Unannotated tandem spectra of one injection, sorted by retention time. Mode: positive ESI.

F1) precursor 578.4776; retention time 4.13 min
Ion m/z = 100.112, 348.177, 419.350, 449.357, 461.363, 479.372, 525.470, 543.475, 561.486
Abundance = 6, 3, 15, 4, 11, 73, 9, 32, 100

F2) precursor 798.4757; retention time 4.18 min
Ion m/z = 149.023, 167.034, 184.072, 261.146, 279.159, 391.284, 408.313, 780.547, 798.480
Abundance = 19, 6, 4, 3, 8, 100, 4, 5, 35

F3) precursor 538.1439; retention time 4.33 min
Ion m/z = 207.031, 223.064, 281.050, 297.083, 299.063, 503.104, 521.119, 538.144
Abundance = 51, 100, 93, 13, 18, 10, 43, 39

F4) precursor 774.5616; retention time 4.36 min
Ion m/z = 184.073, 756.553, 774.559
Abundance = 16, 57, 100

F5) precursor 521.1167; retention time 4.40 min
Ion m/z = 59.063, 102.131, 207.034, 223.066, 281.050, 299.062, 312.924, 334.858, 356.955, 360.325, 386.853, 461.280, 503.441, 521.120
Abundance = 32, 16, 39, 44, 100, 30, 19, 20, 37, 19, 17, 19, 29, 28

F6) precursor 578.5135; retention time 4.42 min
Ion m/z = 279.228, 449.364, 525.456, 543.477, 561.483, 578.511
Abundance = 4, 3, 7, 25, 100, 61

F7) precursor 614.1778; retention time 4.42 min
Ion m/z = 119.081, 281.258, 299.256, 429.234, 489.060, 541.369, 555.170, 561.496, 579.372, 579.412, 597.367, 597.398, 597.510, 614.180
Abundance = 2, 1, 1, 3, 5, 1, 14, 1, 1, 2, 1, 3, 2, 100

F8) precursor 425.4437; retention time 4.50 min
Ion m/z = 88.077, 88.113, 425.448
Abundance = 22, 100, 22

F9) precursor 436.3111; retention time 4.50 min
Ion m/z = 71.087, 113.132, 149.023, 167.035, 279.160, 320.228, 376.287, 391.286, 419.163, 419.314
Abundance = 4, 5, 93, 14, 16, 3, 18, 100, 24, 7

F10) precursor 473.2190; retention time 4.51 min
Ion m/z = 147.020, 147.117, 165.031, 210.992, 229.002, 305.034, 361.097, 417.159, 473.221
Abundance = 12, 4, 5, 3, 5, 5, 12, 100, 48

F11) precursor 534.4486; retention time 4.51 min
Ion m/z = 100.114, 309.206, 357.077, 397.038, 411.087, 418.259, 433.142, 433.162, 435.331, 435.346, 439.112, 452.372, 474.335, 517.249
Abundance = 50, 21, 29, 24, 44, 100, 27, 39, 30, 49, 20, 64, 34, 44

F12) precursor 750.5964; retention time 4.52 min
Ion m/z = 360.324, 413.267, 750.599
Abundance = 3, 100, 14

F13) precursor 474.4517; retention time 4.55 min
Ion m/z = 147.020, 148.024, 165.030, 210.992, 229.002, 305.034, 306.036, 361.093, 362.099, 417.158, 418.162
Abundance = 12, 4, 5, 3, 4, 3, 3, 5, 10, 26, 100

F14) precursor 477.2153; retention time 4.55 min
Ion m/z = 159.079, 193.039, 213.162, 215.142, 223.051, 243.174, 271.205, 279.114, 305.034, 335.177, 361.096, 417.158, 477.216
Abundance = 4, 4, 6, 16, 23, 6, 27, 42, 22, 74, 53, 100, 9

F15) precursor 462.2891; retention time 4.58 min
Ion m/z = 164.982, 178.999, 247.064, 427.247, 444.380, 445.259
Abundance = 3, 8, 7, 100, 16, 4

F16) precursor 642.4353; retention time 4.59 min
Ion m/z = 119.085, 239.237, 385.293, 487.340, 491.334, 505.352, 625.320, 625.407, 642.434
Abundance = 18, 5, 17, 11, 3, 26, 6, 100, 65

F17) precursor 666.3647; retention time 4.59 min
Ion m/z = 509.185, 565.243, 621.309, 666.366
Abundance = 11, 9, 97, 100

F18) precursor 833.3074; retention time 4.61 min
Ion m/z = 184.073, 212.139, 212.151, 219.180, 417.158, 592.254, 703.398, 704.363, 704.388, 770.473, 770.513, 773.411, 815.605, 816.521
Abundance = 18, 17, 15, 24, 100, 55, 17, 15, 15, 18, 18, 14, 18, 24

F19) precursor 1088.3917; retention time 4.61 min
Ion m/z = 467.235, 468.258, 616.171, 621.311, 643.281, 644.286, 1088.382
Abundance = 3, 4, 100, 4, 9, 3, 44

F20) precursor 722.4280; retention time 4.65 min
Ion m/z = 100.113, 101.112, 102.129, 509.184, 565.245, 621.309, 722.422
Abundance = 4, 2, 42, 6, 5, 81, 100

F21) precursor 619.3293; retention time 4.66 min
Ion m/z = 431.122, 431.144, 509.193, 560.181, 565.268, 619.339
Abundance = 13, 26, 35, 100, 67, 23

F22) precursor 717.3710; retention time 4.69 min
Ion m/z = 96.045, 97.077, 184.072, 534.475, 536.529, 537.500, 555.512, 616.158, 616.173, 621.319, 643.291, 659.274, 715.217, 717.374
Abundance = 1, 28, 32, 2, 2, 1, 3, 5, 10, 2, 5, 1, 1, 100

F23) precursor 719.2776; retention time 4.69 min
Ion m/z = 99.093, 184.072, 325.085, 367.095, 463.327, 659.256, 701.551, 719.275
Abundance = 2, 24, 1, 1, 1, 2, 3, 100

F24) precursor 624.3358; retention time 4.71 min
Ion m/z = 223.052, 224.055, 280.118, 281.122, 336.180, 337.182, 454.125, 455.126, 456.130, 510.189, 511.189, 512.192, 567.254, 568.255
Abundance = 12, 13, 11, 10, 11, 12, 9, 26, 22, 14, 69, 100, 27, 77

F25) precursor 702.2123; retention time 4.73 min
Ion m/z = 207.033, 223.064, 266.999, 281.051, 297.083, 341.018, 355.070, 371.101, 429.088, 445.120, 519.139, 644.292, 667.175, 702.210
Abundance = 6, 24, 18, 28, 16, 42, 90, 93, 71, 65, 6, 8, 23, 100

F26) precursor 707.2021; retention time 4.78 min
Ion m/z = 59.061, 88.114, 357.078, 358.068, 359.068, 373.102, 374.094, 432.089, 433.090, 448.121, 449.114, 450.120, 616.166, 647.185
Abundance = 51, 58, 47, 95, 59, 51, 100, 66, 72, 88, 63, 60, 55, 48

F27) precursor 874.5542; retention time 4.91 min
Ion m/z = 254.149, 313.282, 597.480, 811.497, 812.358, 814.381, 814.394, 857.393, 857.485, 857.498, 857.528, 857.570, 857.719, 874.560
Abundance = 3, 2, 28, 1, 3, 2, 2, 1, 4, 1, 4, 1, 1, 100

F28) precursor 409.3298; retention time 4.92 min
Ion m/z = 57.071, 71.087, 149.022, 150.026, 151.074, 165.088, 167.033, 168.038, 191.108, 233.156, 280.164, 350.339, 392.289, 409.333
Abundance = 7, 6, 100, 56, 11, 9, 19, 10, 7, 6, 10, 6, 70, 72

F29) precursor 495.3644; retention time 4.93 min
Ion m/z = 102.129, 103.135, 125.061, 153.055, 391.361, 413.265, 419.352, 421.364, 435.249, 435.347, 449.369, 459.439, 477.427, 495.368
Abundance = 5, 4, 10, 18, 6, 100, 82, 4, 4, 9, 5, 4, 4, 92

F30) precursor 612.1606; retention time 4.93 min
Ion m/z = 207.028, 223.063, 266.994, 281.051, 297.081, 299.057, 355.068, 371.102, 373.093, 400.981, 433.387, 577.204, 595.149, 612.169
Abundance = 10, 31, 10, 97, 40, 8, 100, 29, 8, 10, 17, 14, 20, 100

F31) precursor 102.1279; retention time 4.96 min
Ion m/z = 58.069, 60.048, 60.084, 74.099, 102.130
Abundance = 5, 36, 32, 3, 100

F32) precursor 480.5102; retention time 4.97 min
Ion m/z = 88.113, 139.075, 289.291, 307.300, 417.374, 427.358, 445.367, 463.378, 480.513
Abundance = 4, 6, 7, 8, 5, 7, 100, 16, 18

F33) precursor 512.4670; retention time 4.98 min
Ion m/z = 125.061, 335.332, 373.345, 375.325, 379.354, 391.357, 407.351, 417.334, 421.365, 435.346, 449.361, 477.351, 495.366, 512.466
Abundance = 5, 4, 4, 13, 5, 11, 27, 8, 6, 33, 10, 4, 11, 100

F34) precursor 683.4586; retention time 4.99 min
Ion m/z = 59.063, 413.260, 500.515, 503.493, 511.169, 567.244, 622.295, 623.199, 623.294, 623.328, 623.352, 623.419, 641.331, 683.466
Abundance = 8, 10, 8, 5, 5, 5, 10, 8, 17, 27, 6, 6, 6, 100

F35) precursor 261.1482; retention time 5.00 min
Ion m/z = 54.991, 98.977, 99.981, 140.002, 141.001, 158.994, 159.031, 159.998, 160.028, 160.038, 200.058, 201.026, 201.063, 220.093
Abundance = 8, 100, 22, 28, 32, 23, 20, 9, 11, 17, 10, 7, 17, 10

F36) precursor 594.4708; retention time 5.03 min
Ion m/z = 88.117, 100.113, 184.074, 239.138, 397.386, 403.367, 443.313, 445.363, 463.383, 477.378, 549.402, 559.512, 577.474, 577.522
Abundance = 27, 100, 29, 17, 47, 22, 15, 61, 31, 39, 17, 60, 52, 17

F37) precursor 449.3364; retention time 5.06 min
Ion m/z = 59.063, 350.342, 449.336
Abundance = 59, 16, 100

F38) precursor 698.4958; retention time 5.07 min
Ion m/z = 514.459, 515.463, 638.448, 639.455
Abundance = 12, 56, 13, 100

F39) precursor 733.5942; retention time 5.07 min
Ion m/z = 184.073, 675.542, 733.596
Abundance = 28, 100, 18

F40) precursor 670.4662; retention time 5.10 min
Ion m/z = 100.111, 119.085, 135.078, 239.235, 373.350, 385.295, 501.360, 519.371, 625.408, 653.452, 670.476
Abundance = 3, 14, 4, 7, 3, 26, 17, 35, 6, 93, 100

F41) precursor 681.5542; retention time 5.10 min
Ion m/z = 59.061, 271.207, 331.128, 468.479, 474.462, 492.474, 498.486, 509.187, 565.245, 621.313, 622.479, 639.317, 679.380, 681.549
Abundance = 1, 1, 1, 1, 1, 1, 13, 6, 3, 20, 23, 1, 1, 100

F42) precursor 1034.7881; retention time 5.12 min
Ion m/z = 413.271, 414.269, 638.442, 643.290, 644.297, 644.340, 681.562, 697.524, 698.516, 993.297, 999.748, 1003.921, 1016.958, 1034.793
Abundance = 21, 31, 18, 30, 40, 13, 9, 100, 19, 11, 11, 11, 23, 36

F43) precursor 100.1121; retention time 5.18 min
Ion m/z = 53.042, 55.058, 83.088, 100.115
Abundance = 4, 100, 78, 85

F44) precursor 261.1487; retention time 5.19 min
Ion m/z = 98.977, 99.983, 140.000, 141.002, 141.043, 158.989, 159.034, 160.006, 160.038, 201.063, 202.104, 220.089, 226.144, 226.176
Abundance = 100, 23, 14, 15, 15, 10, 15, 12, 37, 22, 4, 15, 15, 8

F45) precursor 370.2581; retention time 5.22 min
Ion m/z = 88.116, 118.919, 136.932, 162.945, 222.012, 222.024, 262.251, 301.175, 325.285, 328.206, 353.341, 361.251, 361.752, 370.258
Abundance = 1, 4, 1, 22, 2, 4, 15, 2, 4, 3, 7, 21, 2, 100

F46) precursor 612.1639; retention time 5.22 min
Ion m/z = 207.032, 223.063, 266.997, 281.052, 297.084, 299.061, 355.069, 371.101, 373.081, 595.131, 612.162
Abundance = 13, 25, 6, 100, 59, 7, 76, 4, 7, 29, 69

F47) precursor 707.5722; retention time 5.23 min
Ion m/z = 494.492, 500.487, 518.484, 524.501, 648.490, 707.565
Abundance = 2, 1, 1, 12, 25, 100

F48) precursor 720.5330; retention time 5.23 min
Ion m/z = 100.113, 184.072, 185.075, 280.264, 461.788, 500.478, 518.491, 621.343, 650.423, 654.424, 680.432, 690.991, 691.492, 720.531
Abundance = 2, 4, 1, 1, 1, 7, 6, 7, 1, 1, 2, 5, 1, 100

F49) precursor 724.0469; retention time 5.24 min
Ion m/z = 146.981, 500.484, 540.473, 541.477, 664.467, 665.469, 724.039
Abundance = 3, 3, 74, 59, 90, 100, 16

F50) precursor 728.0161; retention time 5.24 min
Ion m/z = 184.073, 262.251, 360.988, 459.196, 460.272, 469.271, 500.485, 518.500, 544.493, 668.487, 695.423, 698.475, 725.719, 728.017
Abundance = 10, 1, 1, 1, 2, 2, 6, 8, 1, 1, 1, 6, 1, 100

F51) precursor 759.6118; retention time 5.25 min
Ion m/z = 184.073, 701.558, 759.606
Abundance = 24, 100, 21

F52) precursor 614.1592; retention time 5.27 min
Ion m/z = 207.032, 223.064, 225.061, 281.052, 282.053, 283.048, 297.082, 298.083, 299.081, 355.069, 356.071, 357.068, 597.139, 614.167
Abundance = 6, 11, 6, 30, 15, 25, 19, 9, 22, 21, 12, 36, 18, 100

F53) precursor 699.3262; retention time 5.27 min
Ion m/z = 119.083, 184.075, 494.499, 516.480, 522.142, 579.526, 595.180, 601.530, 638.150, 639.160, 640.465, 654.448, 657.175, 682.389
Abundance = 8, 10, 12, 29, 16, 7, 16, 4, 9, 100, 71, 40, 5, 9

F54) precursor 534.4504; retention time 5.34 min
Ion m/z = 88.077, 88.113, 106.086, 165.091, 397.045, 429.372, 493.214, 517.434, 534.450
Abundance = 2, 9, 21, 11, 1, 2, 3, 1, 100

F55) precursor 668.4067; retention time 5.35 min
Ion m/z = 159.081, 215.144, 231.076, 253.125, 309.183, 539.257, 595.320, 623.344, 651.378, 668.407
Abundance = 6, 6, 6, 8, 3, 10, 28, 9, 100, 24

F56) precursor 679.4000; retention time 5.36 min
Ion m/z = 59.064, 184.073, 185.076, 186.076, 618.179, 619.178, 621.323, 621.348, 677.225
Abundance = 39, 100, 35, 11, 10, 33, 4, 33, 5

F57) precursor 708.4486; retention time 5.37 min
Ion m/z = 88.113, 184.073, 567.427, 621.344, 632.330, 649.498, 650.435, 691.364, 706.147
Abundance = 100, 11, 5, 43, 5, 10, 8, 6, 8

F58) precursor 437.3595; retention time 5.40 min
Ion m/z = 71.083, 88.115, 149.023, 150.030, 167.036, 256.968, 279.157, 280.171, 315.339, 363.286, 391.287, 392.283, 419.354, 420.330
Abundance = 7, 13, 57, 30, 19, 7, 16, 7, 5, 5, 11, 100, 68, 5

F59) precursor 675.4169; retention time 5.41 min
Ion m/z = 184.075, 571.165, 615.178, 615.209, 616.188, 617.174, 675.421
Abundance = 43, 2, 11, 2, 2, 10, 100

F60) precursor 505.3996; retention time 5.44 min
Ion m/z = 59.063, 115.090, 149.025, 219.183, 253.153, 422.218, 429.376, 430.372, 445.367, 470.363, 487.427, 487.464, 488.409, 505.400
Abundance = 65, 3, 2, 3, 3, 3, 3, 7, 4, 6, 5, 3, 5, 100

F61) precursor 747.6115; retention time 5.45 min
Ion m/z = 184.073, 689.558, 747.601
Abundance = 29, 100, 38

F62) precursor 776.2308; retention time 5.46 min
Ion m/z = 223.063, 266.999, 281.051, 297.082, 341.018, 355.069, 371.101, 389.111, 429.088, 445.119, 503.107, 519.138, 741.192, 776.227
Abundance = 17, 15, 42, 17, 34, 78, 100, 8, 56, 59, 39, 16, 41, 99

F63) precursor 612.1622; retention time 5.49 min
Ion m/z = 207.032, 223.062, 266.998, 281.051, 297.083, 299.058, 355.070, 371.103, 373.078, 400.988, 415.070, 577.179, 595.133, 612.162
Abundance = 13, 27, 9, 69, 32, 5, 71, 18, 4, 4, 4, 4, 39, 100

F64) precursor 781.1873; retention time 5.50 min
Ion m/z = 184.074, 185.076, 283.047, 355.074, 356.068, 357.075, 358.067, 372.104, 373.103, 374.101, 376.090, 506.109, 746.187, 781.195
Abundance = 33, 4, 1, 1, 2, 2, 3, 1, 3, 3, 2, 2, 4, 100

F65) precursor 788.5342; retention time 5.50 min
Ion m/z = 184.074, 730.537
Abundance = 13, 100

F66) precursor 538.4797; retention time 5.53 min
Ion m/z = 88.114, 151.149, 387.340, 413.279, 451.360, 451.381, 461.364, 497.271, 503.473, 520.441, 520.482, 521.406, 521.490, 538.485
Abundance = 18, 4, 12, 3, 5, 19, 3, 3, 4, 4, 4, 8, 4, 100

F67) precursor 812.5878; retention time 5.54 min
Ion m/z = 184.073, 626.523, 627.524, 752.515, 754.535, 794.599, 812.588
Abundance = 15, 3, 16, 4, 100, 3, 33

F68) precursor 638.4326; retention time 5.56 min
Ion m/z = 88.113, 335.176, 453.123, 509.183, 565.246, 621.310, 638.434
Abundance = 27, 2, 2, 9, 7, 44, 100

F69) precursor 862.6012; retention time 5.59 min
Ion m/z = 184.074, 219.174, 520.511, 538.522, 585.523, 775.567, 802.543, 804.549, 844.608, 845.558, 862.591
Abundance = 11, 3, 6, 5, 24, 5, 4, 100, 6, 14, 66

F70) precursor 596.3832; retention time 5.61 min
Ion m/z = 88.112, 327.081, 383.146, 439.205, 495.271, 551.326, 596.387
Abundance = 2, 8, 10, 30, 23, 56, 100

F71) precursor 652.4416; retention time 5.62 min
Ion m/z = 100.116, 101.112, 102.127, 225.066, 337.275, 369.346, 429.178, 551.330, 552.337, 617.282, 617.524, 635.355, 635.548, 652.442
Abundance = 4, 2, 22, 1, 2, 2, 2, 8, 3, 2, 2, 22, 2, 100

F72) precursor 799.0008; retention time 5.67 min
Ion m/z = 149.022, 167.033, 184.072, 225.222, 391.280, 476.316, 496.333, 613.520, 739.455, 778.536, 780.571, 787.495, 794.513, 798.989
Abundance = 14, 8, 100, 9, 65, 10, 20, 63, 20, 21, 96, 17, 17, 25

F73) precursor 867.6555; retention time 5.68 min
Ion m/z = 184.073, 780.553, 809.584, 867.660
Abundance = 10, 100, 4, 9

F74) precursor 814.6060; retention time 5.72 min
Ion m/z = 184.073, 755.461, 756.550, 814.598
Abundance = 13, 3, 100, 23

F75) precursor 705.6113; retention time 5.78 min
Ion m/z = 125.000, 184.073, 185.076, 186.078, 687.568, 703.325
Abundance = 5, 100, 59, 32, 11, 5

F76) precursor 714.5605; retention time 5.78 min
Ion m/z = 184.074, 542.489, 573.486, 666.481, 703.571, 704.580
Abundance = 35, 20, 12, 36, 100, 10

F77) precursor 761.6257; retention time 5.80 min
Ion m/z = 184.074, 703.573, 761.621
Abundance = 25, 100, 19

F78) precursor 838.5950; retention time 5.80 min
Ion m/z = 184.073, 780.552, 838.603
Abundance = 11, 100, 24

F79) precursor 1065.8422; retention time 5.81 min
Ion m/z = 184.073, 666.484, 703.572, 725.553, 1065.840
Abundance = 9, 9, 100, 54, 38

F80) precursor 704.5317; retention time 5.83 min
Ion m/z = 86.098, 125.000, 184.073, 185.075, 686.566, 702.329
Abundance = 3, 8, 100, 47, 15, 6

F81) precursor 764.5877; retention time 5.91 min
Ion m/z = 184.074, 337.274, 623.501, 706.535
Abundance = 62, 9, 100, 67

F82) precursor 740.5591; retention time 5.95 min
Ion m/z = 184.072, 599.500, 681.494, 740.550
Abundance = 15, 37, 2, 100

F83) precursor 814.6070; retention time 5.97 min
Ion m/z = 184.073, 341.304, 342.308, 627.532, 628.537, 629.540, 673.519, 756.548
Abundance = 14, 3, 5, 13, 20, 100, 7, 33

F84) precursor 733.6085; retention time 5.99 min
Ion m/z = 125.000, 184.073, 185.076, 731.212
Abundance = 7, 100, 45, 10

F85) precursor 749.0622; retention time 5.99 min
Ion m/z = 184.063, 184.079, 355.085, 371.108, 564.065, 583.246, 616.179, 616.203, 654.112, 720.011, 727.588, 733.547, 733.575, 749.061
Abundance = 7, 27, 16, 17, 10, 12, 8, 8, 14, 20, 23, 11, 18, 100

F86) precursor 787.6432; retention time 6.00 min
Ion m/z = 184.073, 185.076, 186.080, 551.333, 604.470, 668.508, 689.445, 727.569, 728.459, 729.590, 731.547, 770.567, 770.602, 782.564
Abundance = 53, 8, 3, 4, 5, 7, 4, 17, 9, 100, 4, 5, 3, 4

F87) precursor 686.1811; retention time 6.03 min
Ion m/z = 207.032, 223.063, 266.998, 281.051, 297.083, 341.015, 355.068, 371.100, 373.077, 429.088, 669.144, 686.181
Abundance = 6, 13, 9, 27, 12, 6, 83, 60, 6, 13, 3, 100

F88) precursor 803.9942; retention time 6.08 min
Ion m/z = 184.073, 185.075, 621.488, 745.479, 758.567, 782.567, 783.571, 784.574
Abundance = 83, 10, 9, 11, 3, 89, 100, 50

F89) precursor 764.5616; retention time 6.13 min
Ion m/z = 184.073, 579.534, 623.502, 764.555
Abundance = 16, 1, 27, 100

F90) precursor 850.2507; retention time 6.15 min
Ion m/z = 223.062, 266.997, 281.049, 297.082, 341.017, 355.068, 371.101, 429.087, 445.118, 503.106, 519.141, 577.130, 815.211, 850.247
Abundance = 2, 4, 9, 3, 10, 36, 28, 11, 16, 6, 3, 3, 14, 100

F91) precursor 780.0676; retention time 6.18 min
Ion m/z = 184.073, 185.076, 575.504, 597.485, 721.477, 758.567, 759.571, 760.575
Abundance = 44, 6, 4, 14, 21, 66, 100, 53

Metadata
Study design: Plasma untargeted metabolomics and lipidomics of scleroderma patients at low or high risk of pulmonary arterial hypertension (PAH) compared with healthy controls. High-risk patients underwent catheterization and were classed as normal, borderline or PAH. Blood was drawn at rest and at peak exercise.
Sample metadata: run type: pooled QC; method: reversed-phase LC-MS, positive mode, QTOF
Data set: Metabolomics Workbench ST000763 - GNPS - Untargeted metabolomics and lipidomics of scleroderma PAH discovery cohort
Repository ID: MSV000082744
